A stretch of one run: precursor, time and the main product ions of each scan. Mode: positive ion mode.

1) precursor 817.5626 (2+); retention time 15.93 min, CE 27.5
86.0963 10
146.9816 9
184.0731 100
185.0768 5
478.3282 3
550.3295 3
628.5375 6
645.4840 13
646.4898 4
769.4780 4

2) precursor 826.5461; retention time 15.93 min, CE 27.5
86.0963 20
104.1068 4
124.9996 4
184.0731 100
478.3287 11
479.3334 5
550.3272 10
551.3306 4

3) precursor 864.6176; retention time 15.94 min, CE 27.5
86.0964 4
184.0731 100

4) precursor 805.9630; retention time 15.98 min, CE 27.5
86.0963 5
184.0731 100

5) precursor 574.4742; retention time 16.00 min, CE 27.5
52.0173 3
239.9560 4
250.2522 7
262.2527 100
280.2631 10
391.7767 4
395.9558 5
421.4384 5

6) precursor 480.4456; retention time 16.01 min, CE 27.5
63.0429 78
293.8544 93
321.9551 100

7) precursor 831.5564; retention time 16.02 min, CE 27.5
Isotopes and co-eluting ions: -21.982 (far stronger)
86.0963 5
184.0730 100

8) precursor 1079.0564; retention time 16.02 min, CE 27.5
60.0889 73
65.9212 70
347.6759 83
543.4327 100
605.3105 91
865.5882 95

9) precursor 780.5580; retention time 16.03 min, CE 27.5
86.0962 4
184.0730 100

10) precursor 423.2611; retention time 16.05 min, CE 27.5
86.0964 30
124.9997 3
367.1936 100
368.1971 23
419.2541 9

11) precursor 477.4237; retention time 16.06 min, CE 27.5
52.0257 62
77.8802 65
84.9799 76
102.1279 100
133.0855 90
239.7834 72
285.0078 80
351.9128 82

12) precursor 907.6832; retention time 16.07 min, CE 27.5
86.0964 4
184.0731 100
550.3309 3

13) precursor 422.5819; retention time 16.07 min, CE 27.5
86.0964 24
124.9998 5
163.0153 7
367.1935 100
368.1970 11
419.2552 9

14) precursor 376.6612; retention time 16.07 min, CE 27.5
89.0594 100
116.6835 82
153.6878 98
176.2665 85
199.4065 80
351.0149 99

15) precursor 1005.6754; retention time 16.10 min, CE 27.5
184.0731 68
218.2776 67
231.0864 74
376.3017 79
652.5364 100
730.5213 79
900.1938 82

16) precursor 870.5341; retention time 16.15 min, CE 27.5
86.0964 84
118.9973 3
162.9551 100
184.0729 19
550.3281 6
649.5193 5
811.4657 13

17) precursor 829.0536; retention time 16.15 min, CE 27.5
81.0698 4
86.0963 50
91.0542 4
93.0697 4
95.0854 4
146.9815 100
184.0734 3
513.2369 5
623.5028 13
624.5032 7
645.4841 93
646.4875 44
769.4762 8
770.4799 5

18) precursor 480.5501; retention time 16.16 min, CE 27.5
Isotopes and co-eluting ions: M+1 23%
53.3914 1
53.3941 4
91.8122 1
480.5495 100

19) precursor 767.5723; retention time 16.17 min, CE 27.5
86.0964 4
184.0731 100
185.0767 17
186.0779 6
626.5143 3

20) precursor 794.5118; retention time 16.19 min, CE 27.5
86.0963 4
95.0855 4
120.9658 12
164.0080 14
184.0730 100
185.0764 4
653.4882 9
751.4646 4

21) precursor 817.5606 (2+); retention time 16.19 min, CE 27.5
86.0963 5
146.9818 4
184.0730 100
185.0766 7
645.4854 7

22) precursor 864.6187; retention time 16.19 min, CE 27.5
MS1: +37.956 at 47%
86.0964 4
184.0731 100

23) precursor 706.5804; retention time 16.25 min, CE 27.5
184.0730 100

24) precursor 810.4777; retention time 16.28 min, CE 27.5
86.0963 5
184.0731 100
185.0766 27
186.0775 14

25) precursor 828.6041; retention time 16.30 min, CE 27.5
86.0963 45
95.0853 3
146.9815 76
184.0730 26
513.2357 5
623.5018 13
645.4843 100
646.4854 8
769.4777 10

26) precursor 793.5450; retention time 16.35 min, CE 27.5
86.0963 5
184.0730 100
185.0766 11
542.4900 4

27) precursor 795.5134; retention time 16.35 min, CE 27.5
86.0963 4
164.0080 4
184.0730 100
185.0767 12

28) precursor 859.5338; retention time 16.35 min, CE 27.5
86.0963 4
184.0731 100
185.0766 9
207.9978 6

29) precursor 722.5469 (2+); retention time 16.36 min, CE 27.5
67.0543 9
86.0962 31
95.0855 11
184.0731 100
185.0764 12
280.2635 16
336.2295 10
361.2711 24
362.2446 11
387.2888 27
462.7948 24
502.4964 35
520.5080 28
722.5497 13

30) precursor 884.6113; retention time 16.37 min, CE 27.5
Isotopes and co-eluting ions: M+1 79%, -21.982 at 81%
86.0964 4
184.0731 100

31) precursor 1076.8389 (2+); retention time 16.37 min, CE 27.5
86.0962 30
91.8091 10
146.9815 8
184.0720 9
410.2715 6
542.4892 100
543.4941 19
666.4817 99
667.4792 11
725.5547 37
726.5562 8
1569.0592 6
1741.0614 7
2106.1934 7

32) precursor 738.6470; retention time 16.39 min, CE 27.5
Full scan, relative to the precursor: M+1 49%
86.0963 3
184.0731 100

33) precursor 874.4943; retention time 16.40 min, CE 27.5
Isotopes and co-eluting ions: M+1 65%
102.1275 4
184.0727 4
223.9718 67
367.1937 100
477.2277 3

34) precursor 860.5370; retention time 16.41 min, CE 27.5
86.0963 5
184.0731 100
185.0767 19
186.0777 5
207.9979 10

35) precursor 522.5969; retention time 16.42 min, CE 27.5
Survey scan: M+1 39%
58.0628 1
58.0661 4
91.8088 1
522.5967 100

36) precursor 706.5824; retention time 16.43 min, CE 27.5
86.0963 3
184.0731 100
185.0766 8
186.0774 6

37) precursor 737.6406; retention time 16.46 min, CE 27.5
184.0730 100

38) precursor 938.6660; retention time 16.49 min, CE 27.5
102.1276 100
103.1307 10
184.0727 27

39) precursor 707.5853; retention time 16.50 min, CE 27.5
86.0963 3
184.0730 100
185.0766 18
186.0775 6

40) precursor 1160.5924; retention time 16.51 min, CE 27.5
91.8113 100
184.0730 55
396.6961 37
917.3227 32

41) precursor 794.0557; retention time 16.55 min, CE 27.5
86.0963 7
146.9815 6
184.0731 100
185.0766 5
621.4832 5

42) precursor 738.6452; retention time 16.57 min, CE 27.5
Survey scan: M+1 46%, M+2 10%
86.0963 3
184.0731 100

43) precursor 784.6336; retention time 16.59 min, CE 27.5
86.0963 4
184.0731 100
185.0766 23
186.0774 9

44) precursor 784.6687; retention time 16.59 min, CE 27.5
86.0963 4
184.0730 100
185.0765 25
186.0773 10

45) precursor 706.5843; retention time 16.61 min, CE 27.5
86.0963 3
184.0730 100
185.0766 9
186.0773 7

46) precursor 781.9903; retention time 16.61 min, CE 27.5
86.0963 4
184.0730 100

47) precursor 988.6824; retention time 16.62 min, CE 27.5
60.0811 5
102.1275 100

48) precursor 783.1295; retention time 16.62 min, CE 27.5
86.0963 4
184.0730 100
185.0767 3

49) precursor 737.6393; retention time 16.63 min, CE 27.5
86.0963 3
184.0730 100

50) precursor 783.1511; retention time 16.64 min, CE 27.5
86.0963 4
184.0730 100
185.0764 6

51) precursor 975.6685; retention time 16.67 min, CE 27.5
88.1120 100
89.1153 10

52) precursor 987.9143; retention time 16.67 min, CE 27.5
60.0811 4
102.1276 100

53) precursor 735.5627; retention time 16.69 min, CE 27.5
86.0964 4
184.0730 100
185.0766 36
186.0773 24
187.0809 3
385.2740 3
386.2755 6

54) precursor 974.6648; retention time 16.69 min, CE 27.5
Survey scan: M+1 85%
88.1120 100

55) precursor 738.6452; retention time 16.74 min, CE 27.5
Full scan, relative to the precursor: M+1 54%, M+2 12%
86.0962 3
184.0729 100

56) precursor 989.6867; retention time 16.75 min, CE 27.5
60.0810 4
102.1276 100
103.1308 11

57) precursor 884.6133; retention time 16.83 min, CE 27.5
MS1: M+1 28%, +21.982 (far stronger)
86.0962 4
184.0730 100

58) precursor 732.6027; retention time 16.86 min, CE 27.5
86.0963 3
184.0730 100

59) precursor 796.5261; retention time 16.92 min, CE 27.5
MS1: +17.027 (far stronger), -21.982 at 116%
86.0963 37
162.9553 72
184.0730 100
185.0768 5
186.0774 5
737.4556 6

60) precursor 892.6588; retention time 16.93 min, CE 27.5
60.0810 4
102.1276 100
103.1307 14
184.0731 20
649.5148 8
650.5187 25

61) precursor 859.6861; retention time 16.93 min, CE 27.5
184.0730 100

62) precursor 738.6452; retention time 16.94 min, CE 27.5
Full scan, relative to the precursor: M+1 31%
86.0963 4
184.0730 100

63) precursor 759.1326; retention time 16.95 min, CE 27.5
86.0962 3
184.0730 100
185.0766 5

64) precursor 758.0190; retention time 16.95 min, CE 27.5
86.0963 4
184.0730 100

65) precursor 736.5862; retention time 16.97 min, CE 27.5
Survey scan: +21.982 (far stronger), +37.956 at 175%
184.0730 100

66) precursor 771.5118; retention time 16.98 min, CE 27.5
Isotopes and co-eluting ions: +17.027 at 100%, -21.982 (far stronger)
95.0856 3
184.0731 54
185.0776 5
195.0026 100
577.5176 9
599.4995 3

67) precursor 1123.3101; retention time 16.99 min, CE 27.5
117.9491 74
133.0129 91
219.9559 87
287.0521 100

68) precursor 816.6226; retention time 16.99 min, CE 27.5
86.0963 5
184.0731 100

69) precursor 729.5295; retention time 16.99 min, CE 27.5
86.0963 3
184.0731 100

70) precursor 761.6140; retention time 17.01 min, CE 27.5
86.0963 4
184.0731 100
185.0766 34
186.0775 27
187.0810 3

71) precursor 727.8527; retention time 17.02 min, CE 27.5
95.0856 8
184.0729 100
587.4993 41
632.7187 8
643.5756 7
649.6733 8

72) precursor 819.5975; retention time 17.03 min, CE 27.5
86.0963 4
184.0730 100
185.0765 4

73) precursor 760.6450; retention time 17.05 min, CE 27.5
86.0963 4
184.0731 100
185.0766 26
186.0774 11

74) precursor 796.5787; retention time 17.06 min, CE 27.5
86.0963 11
162.9554 20
184.0731 100

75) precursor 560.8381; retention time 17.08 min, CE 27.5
56.0462 54
56.0796 61
86.9532 72
113.0913 70
291.0891 68
338.3608 100
424.3269 76

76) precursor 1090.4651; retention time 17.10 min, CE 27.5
110.1207 86
218.0882 96
245.9018 88
248.0411 88
257.7592 100

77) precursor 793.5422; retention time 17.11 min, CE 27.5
81.0698 3
86.0963 6
95.0854 4
184.0731 100
185.0766 28
186.0774 16
604.5369 7
652.5286 6

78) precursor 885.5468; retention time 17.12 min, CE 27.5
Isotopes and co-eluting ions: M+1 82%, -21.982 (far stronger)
86.0964 3
184.0731 100
283.0184 75
603.5341 7

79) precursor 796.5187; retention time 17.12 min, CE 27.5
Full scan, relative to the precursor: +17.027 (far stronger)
86.0963 9
162.9554 9
184.0731 100

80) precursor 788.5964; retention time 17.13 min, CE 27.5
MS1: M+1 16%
86.0963 5
184.0731 100
185.0767 42
186.0775 40
187.0808 9
603.5355 5

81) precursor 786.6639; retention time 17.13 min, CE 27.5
86.0964 4
184.0731 100
185.0767 25
186.0775 10

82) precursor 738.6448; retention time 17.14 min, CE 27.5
184.0732 100

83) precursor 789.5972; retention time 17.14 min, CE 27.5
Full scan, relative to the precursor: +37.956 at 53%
81.0698 3
86.0963 4
95.0854 4
184.0731 100
185.0765 4
186.0775 5
649.5176 10

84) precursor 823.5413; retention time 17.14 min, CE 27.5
86.0964 11
162.9554 14
184.0732 100
185.0768 25
186.0775 16

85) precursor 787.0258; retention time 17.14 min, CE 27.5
86.0963 4
184.0731 100
185.0766 25
186.0775 11

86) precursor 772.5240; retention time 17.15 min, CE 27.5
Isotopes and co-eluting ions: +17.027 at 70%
67.0543 4
79.0541 4
81.0699 6
93.0700 5
95.0855 5
109.1011 4
184.0730 28
195.0027 100
196.0066 7
385.2727 12
388.2589 5
578.5225 11

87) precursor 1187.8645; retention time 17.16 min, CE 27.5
86.0961 5
125.0011 3
146.9816 15
184.0731 100
185.0757 3
345.3082 3
348.1889 3
601.5172 4
623.4982 6

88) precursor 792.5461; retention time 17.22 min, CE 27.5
86.0963 4
184.0730 100

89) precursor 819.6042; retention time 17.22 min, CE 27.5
86.0963 4
184.0730 100
185.0766 7

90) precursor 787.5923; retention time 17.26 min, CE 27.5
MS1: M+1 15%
86.0963 4
184.0730 100
185.0765 32
186.0774 23
603.5336 9

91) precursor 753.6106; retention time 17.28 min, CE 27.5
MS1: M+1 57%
86.0963 3
184.0730 100

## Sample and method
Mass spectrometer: Thermo Q Exactive Orbitrap
Sample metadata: method: positive mode; run type: pooled QC; chromatography: Reversed phase; Imtakt Cadenza CD-C18 (150 x 2.1mm, 3um); sample source: Heart; material: Heart; genotype: CHCHD10 S55L Het
Title: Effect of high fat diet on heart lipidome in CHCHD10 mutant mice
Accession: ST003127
